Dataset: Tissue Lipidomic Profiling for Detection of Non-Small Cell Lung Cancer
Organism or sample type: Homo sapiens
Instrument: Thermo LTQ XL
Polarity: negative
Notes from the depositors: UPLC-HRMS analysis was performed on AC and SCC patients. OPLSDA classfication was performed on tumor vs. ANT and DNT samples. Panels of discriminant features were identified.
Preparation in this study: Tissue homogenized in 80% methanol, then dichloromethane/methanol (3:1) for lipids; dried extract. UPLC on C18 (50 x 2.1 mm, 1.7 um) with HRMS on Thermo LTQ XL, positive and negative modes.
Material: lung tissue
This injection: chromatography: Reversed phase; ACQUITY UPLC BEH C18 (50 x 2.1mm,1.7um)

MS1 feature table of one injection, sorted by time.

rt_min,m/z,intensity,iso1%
6.30,297.2435,8.1e4,-
6.31,116.0240,4.0e5,-
6.31,155.0352,2.1e5,-
6.31,145.0508,1.3e5,-
6.31,116.0339,1.0e5,-
6.31,145.0395,9.6e4,-
6.31,290.0687,8.8e4,-
6.31,271.2279,8.4e4,-
6.31,136.0391,7.7e4,-
6.31,226.8006,6.2e4,-
6.31,202.0612,6.2e4,-
6.31,700.5286,6.0e4,-
6.33,170.0350,2.3e5,-
6.33,606.5107,1.2e5,-
6.33,117.0189,1.2e5,-
6.33,189.0296,9.3e4,-
6.33,192.0307,8.2e4,-
6.33,289.0554,7.8e4,-
6.33,265.0734,7.0e4,-
6.33,260.9831,6.6e4,-
6.33,179.0351,6.5e4,-
6.33,110.0233,5.7e4,-
6.35,107.0236,2.8e5,-
6.35,131.0351,2.4e5,-
6.35,162.0298,1.2e5,-
6.35,182.0461,9.4e4,-
6.35,142.0497,9.4e4,-
6.35,224.0570,8.2e4,-
6.35,189.0409,7.1e4,-
6.35,255.2326,6.4e4,-
6.39,135.0187,1.7e5,-
6.39,137.0343,8.8e4,-
6.39,139.0136,7.9e4,-
6.39,198.0664,6.8e4,-
6.41,133.0129,4.0e5,-
6.41,792.5301,3.1e5,46
6.41,812.5366,2.1e5,-
6.41,200.6417,2.0e5,-
6.41,169.0509,1.7e5,-
6.41,143.0351,1.6e5,-
